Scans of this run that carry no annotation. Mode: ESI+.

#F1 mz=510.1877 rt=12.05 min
Product m/z & height \\
237.0802 & 999 \\
238.0806 & 350 \\
239.0767 & 770 \\

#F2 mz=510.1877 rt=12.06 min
Product m/z & height \\
237.0811 & 114 \\
238.0974 & 41 \\
239.0879 & 116 \\
461.1291 & 999 \\

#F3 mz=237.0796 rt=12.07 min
Product m/z & height \\
104.0940 & 181 \\
123.1226 & 61 \\
153.1329 & 45 \\
163.1451 & 60 \\
177.1935 & 202 \\
179.2159 & 303 \\
195.1306 & 46 \\
209.1274 & 44 \\
219.1790 & 999 \\
220.2690 & 45 \\

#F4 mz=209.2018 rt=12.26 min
Product m/z & height \\
109.1181 & 77 \\
113.0657 & 51 \\
124.1025 & 100 \\
139.0926 & 248 \\
149.0064 & 506 \\
150.9962 & 130 \\
153.0944 & 177 \\
163.1912 & 66 \\
167.1285 & 346 \\
173.1060 & 66 \\
177.1408 & 71 \\
182.1642 & 379 \\
191.1137 & 999 \\
192.1774 & 115 \\

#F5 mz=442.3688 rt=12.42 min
Product m/z & height \\
122.0925 & 109 \\
123.1373 & 62 \\
179.1674 & 64 \\
281.1250 & 114 \\
283.1895 & 73 \\
310.2927 & 73 \\
313.3433 & 126 \\
329.2785 & 89 \\
357.2722 & 314 \\
361.0151 & 68 \\
368.2808 & 130 \\
369.2968 & 434 \\
382.2716 & 337 \\
383.3003 & 226 \\
384.3217 & 167 \\
385.1940 & 152 \\
399.3202 & 170 \\
406.4567 & 220 \\
407.3024 & 148 \\
424.4222 & 999 \\
425.3130 & 609 \\
433.7375 & 83 \\

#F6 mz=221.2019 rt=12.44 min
Product m/z & height \\
147.1326 & 16 \\
149.1980 & 8 \\
161.1782 & 36 \\
163.1693 & 36 \\
165.1840 & 26 \\
175.0276 & 36 \\
177.2162 & 9 \\
179.2260 & 21 \\
185.0184 & 8 \\
193.1711 & 11 \\
203.1690 & 194 \\
204.1354 & 23 \\
221.2043 & 999 \\

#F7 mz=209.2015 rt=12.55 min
Product m/z & height \\
113.0556 & 64 \\
121.1292 & 59 \\
124.0937 & 77 \\
149.1354 & 303 \\
152.1814 & 235 \\
153.2006 & 102 \\
167.1704 & 254 \\
173.1406 & 55 \\
182.2250 & 355 \\
191.1124 & 999 \\
192.2456 & 165 \\

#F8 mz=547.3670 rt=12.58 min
Product m/z & height \\
184.1131 & 126 \\
210.2016 & 132 \\
345.3125 & 63 \\
357.1846 & 76 \\
405.2731 & 67 \\
417.3206 & 108 \\
427.2734 & 64 \\
435.1720 & 72 \\
443.2437 & 72 \\
459.3674 & 95 \\
462.4554 & 99 \\
465.0259 & 68 \\
473.2223 & 116 \\
487.2542 & 298 \\
489.1657 & 294 \\
503.0811 & 190 \\
511.3081 & 87 \\
528.3379 & 76 \\
529.3826 & 834 \\
530.3674 & 999 \\
538.2165 & 101 \\
538.9397 & 74 \\

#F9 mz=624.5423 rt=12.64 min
Product m/z & height \\
177.1137 & 76 \\
221.1832 & 86 \\
273.2061 & 105 \\
283.2089 & 46 \\
309.2386 & 45 \\
327.2790 & 574 \\
466.4551 & 67 \\
467.3734 & 999 \\
475.1146 & 45 \\
494.3197 & 43 \\
535.3100 & 55 \\
537.3547 & 64 \\
539.1774 & 112 \\
563.5449 & 64 \\
564.4766 & 78 \\
565.5032 & 46 \\
566.4507 & 112 \\
580.7250 & 58 \\
606.4546 & 220 \\
607.4334 & 368 \\
615.5028 & 54 \\
616.2045 & 73 \\

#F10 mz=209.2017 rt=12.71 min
Product m/z & height \\
135.1794 & 98 \\
139.1648 & 160 \\
149.0555 & 432 \\
152.1785 & 356 \\
153.0966 & 141 \\
163.1999 & 129 \\
165.1772 & 61 \\
166.1872 & 82 \\
167.1636 & 324 \\
173.2009 & 52 \\
181.1097 & 57 \\
182.2344 & 378 \\
191.1670 & 999 \\
192.1165 & 200 \\

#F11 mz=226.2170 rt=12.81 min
Product m/z & height \\
86.1186 & 194 \\
100.1386 & 200 \\
127.1260 & 18 \\
142.0694 & 11 \\
150.1761 & 110 \\
152.1880 & 9 \\
165.1891 & 9 \\
166.1095 & 189 \\
167.1630 & 231 \\
180.1164 & 18 \\
184.1522 & 18 \\
193.1780 & 9 \\
208.2331 & 109 \\
209.2669 & 26 \\
226.2156 & 999 \\

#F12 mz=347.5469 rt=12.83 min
Product m/z & height \\
137.0997 & 41 \\
151.1292 & 47 \\
211.1666 & 45 \\
219.1280 & 53 \\
235.2556 & 78 \\
263.1836 & 70 \\
273.0851 & 56 \\
285.3217 & 58 \\
287.2579 & 141 \\
288.0845 & 55 \\
289.1347 & 105 \\
290.1165 & 51 \\
291.1141 & 999 \\
292.1178 & 181 \\
301.2657 & 40 \\
303.1637 & 59 \\
305.2698 & 74 \\
311.2267 & 48 \\
312.1658 & 79 \\
329.2633 & 555 \\
330.2355 & 201 \\
331.2042 & 113 \\

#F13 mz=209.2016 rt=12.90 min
Product m/z & height \\
121.1437 & 28 \\
123.1214 & 24 \\
124.1080 & 61 \\
139.1832 & 98 \\
149.0031 & 176 \\
151.1982 & 67 \\
152.1491 & 172 \\
153.1286 & 57 \\
163.1145 & 32 \\
167.1627 & 184 \\
173.0924 & 27 \\
191.1125 & 447 \\
192.1973 & 87 \\
209.2025 & 999 \\

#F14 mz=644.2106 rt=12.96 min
Product m/z & height \\
223.0558 & 74 \\
225.0299 & 52 \\
355.1341 & 43 \\
357.0674 & 97 \\
371.0678 & 107 \\
372.1789 & 76 \\
373.1816 & 231 \\
445.1519 & 63 \\
446.1549 & 42 \\
447.1471 & 145 \\
459.3870 & 50 \\
579.1484 & 43 \\
594.2724 & 125 \\
595.1647 & 999 \\
609.1083 & 188 \\
626.3434 & 54 \\
627.5044 & 244 \\

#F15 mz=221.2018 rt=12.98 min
Product m/z & height \\
113.0854 & 8 \\
125.1277 & 7 \\
147.0939 & 7 \\
159.1356 & 8 \\
161.1428 & 27 \\
162.0333 & 6 \\
163.2076 & 19 \\
164.1959 & 6 \\
165.0344 & 10 \\
177.1714 & 6 \\
179.1917 & 29 \\
189.1606 & 10 \\
193.2120 & 30 \\
203.1781 & 145 \\
204.1555 & 13 \\
221.1979 & 999 \\

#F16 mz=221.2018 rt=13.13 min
Product m/z & height \\
111.1058 & 6 \\
113.0698 & 11 \\
125.1200 & 7 \\
137.0966 & 6 \\
151.1682 & 6 \\
161.0654 & 22 \\
163.1690 & 36 \\
165.1966 & 8 \\
175.1123 & 37 \\
179.1121 & 17 \\
193.1808 & 22 \\
203.0993 & 147 \\
204.1708 & 20 \\
221.1982 & 999 \\

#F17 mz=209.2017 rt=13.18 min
Product m/z & height \\
135.1066 & 64 \\
149.1474 & 375 \\
151.1705 & 147 \\
153.1548 & 78 \\
167.1890 & 345 \\
181.1518 & 61 \\
191.1070 & 999 \\

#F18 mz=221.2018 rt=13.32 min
Product m/z & height \\
109.1496 & 10 \\
113.1172 & 12 \\
125.1237 & 14 \\
136.1079 & 10 \\
137.1190 & 9 \\
143.0457 & 6 \\
149.0128 & 6 \\
150.1687 & 8 \\
159.1266 & 7 \\
161.1838 & 29 \\
162.1028 & 20 \\
163.1697 & 37 \\
165.1711 & 6 \\
175.1593 & 16 \\
179.1366 & 19 \\
193.1653 & 31 \\
203.1338 & 130 \\
204.0527 & 10 \\
221.1989 & 999 \\

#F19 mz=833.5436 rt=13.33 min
Product m/z & height \\
265.1491 & 109 \\
280.9739 & 401 \\
283.2276 & 465 \\
298.9942 & 999 \\
327.2906 & 610 \\
340.9944 & 121 \\
355.0106 & 79 \\
401.1442 & 63 \\
419.1519 & 77 \\
463.2141 & 102 \\
489.1592 & 184 \\
507.1674 & 134 \\
533.2200 & 196 \\
535.4734 & 390 \\
551.2290 & 93 \\
563.1959 & 118 \\
581.2062 & 236 \\
591.4250 & 101 \\
607.2578 & 108 \\
625.2691 & 244 \\
689.4088 & 658 \\
815.4425 & 102 \\

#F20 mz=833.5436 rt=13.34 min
Product m/z & height \\
281.0063 & 75 \\
283.2784 & 99 \\
298.9651 & 999 \\
327.3543 & 138 \\
401.1976 & 100 \\
489.2121 & 602 \\
507.2926 & 99 \\
519.4033 & 118 \\
533.3594 & 380 \\
535.4984 & 73 \\
551.3619 & 66 \\
563.2831 & 180 \\
573.5543 & 127 \\
581.2284 & 144 \\
591.5687 & 149 \\
607.3239 & 290 \\
609.6314 & 132 \\
625.4285 & 102 \\
689.4838 & 393 \\
741.4958 & 67 \\
815.5690 & 326 \\
816.7629 & 160 \\

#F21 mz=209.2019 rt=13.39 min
Product m/z & height \\
123.1548 & 50 \\
124.1464 & 137 \\
135.1548 & 141 \\
149.0452 & 431 \\
151.1360 & 150 \\
152.1512 & 246 \\
153.1504 & 125 \\
167.0799 & 436 \\
182.2302 & 476 \\
189.9402 & 43 \\
191.1283 & 999 \\
192.2283 & 210 \\

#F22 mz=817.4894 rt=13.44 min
Product m/z & height \\
283.0166 & 999 \\
535.5250 & 307 \\
557.5163 & 271 \\
575.5480 & 49 \\

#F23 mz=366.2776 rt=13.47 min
Product m/z & height \\
121.0417 & 999 \\
188.9008 & 57 \\
229.2167 & 78 \\
252.7687 & 62 \\
276.2465 & 52 \\
302.9581 & 59 \\
310.1934 & 85 \\
348.2190 & 65 \\

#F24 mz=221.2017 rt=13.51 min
Product m/z & height \\
109.0691 & 43 \\
125.0583 & 45 \\
147.1764 & 85 \\
162.1009 & 96 \\
177.1678 & 66 \\
193.1772 & 95 \\
203.1428 & 999 \\
204.0651 & 59 \\

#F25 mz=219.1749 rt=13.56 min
Product m/z & height \\
105.0536 & 77 \\
109.0370 & 112 \\
110.1096 & 47 \\
111.1368 & 45 \\
123.1669 & 115 \\
149.1674 & 133 \\
151.1482 & 57 \\
157.1337 & 42 \\
159.1917 & 385 \\
161.1384 & 311 \\
163.1364 & 79 \\
177.0936 & 277 \\
191.1953 & 235 \\
201.1298 & 999 \\
202.1135 & 56 \\
203.1186 & 65 \\

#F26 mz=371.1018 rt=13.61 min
Product m/z & height \\
149.0454 & 53 \\
266.9998 & 439 \\
281.0524 & 74 \\
285.0107 & 999 \\
299.0627 & 55 \\
355.0709 & 740 \\

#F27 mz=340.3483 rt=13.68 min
Product m/z & height \\
227.2678 & 46 \\
241.2473 & 42 \\
304.3291 & 497 \\
305.3273 & 353 \\
322.3768 & 999 \\
323.3512 & 660 \\

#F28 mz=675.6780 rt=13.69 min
Product m/z & height \\
184.0739 & 999 \\
185.0774 & 291 \\
186.0783 & 133 \\
338.3429 & 99 \\

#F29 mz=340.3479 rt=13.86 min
Product m/z & height \\
209.1332 & 41 \\
280.1740 & 36 \\
305.3106 & 321 \\
322.2437 & 140 \\
323.3018 & 768 \\
340.3469 & 999 \\

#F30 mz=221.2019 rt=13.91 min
Product m/z & height \\
109.0990 & 65 \\
133.1006 & 75 \\
161.1792 & 207 \\
163.1773 & 109 \\
164.1203 & 81 \\
165.1037 & 106 \\
179.0609 & 253 \\
193.1867 & 144 \\
203.1116 & 999 \\
204.1719 & 103 \\

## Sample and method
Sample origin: Homo sapiens
Instrument: LTQ Velos ETD
Preparation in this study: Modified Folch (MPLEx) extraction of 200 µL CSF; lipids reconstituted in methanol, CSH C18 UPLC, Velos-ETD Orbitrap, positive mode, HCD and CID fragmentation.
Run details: method: lipidomics LC-MS/MS positive mode; material: cerebrospinal fluid; clinical group: reference population (no known metabolic disease)
Data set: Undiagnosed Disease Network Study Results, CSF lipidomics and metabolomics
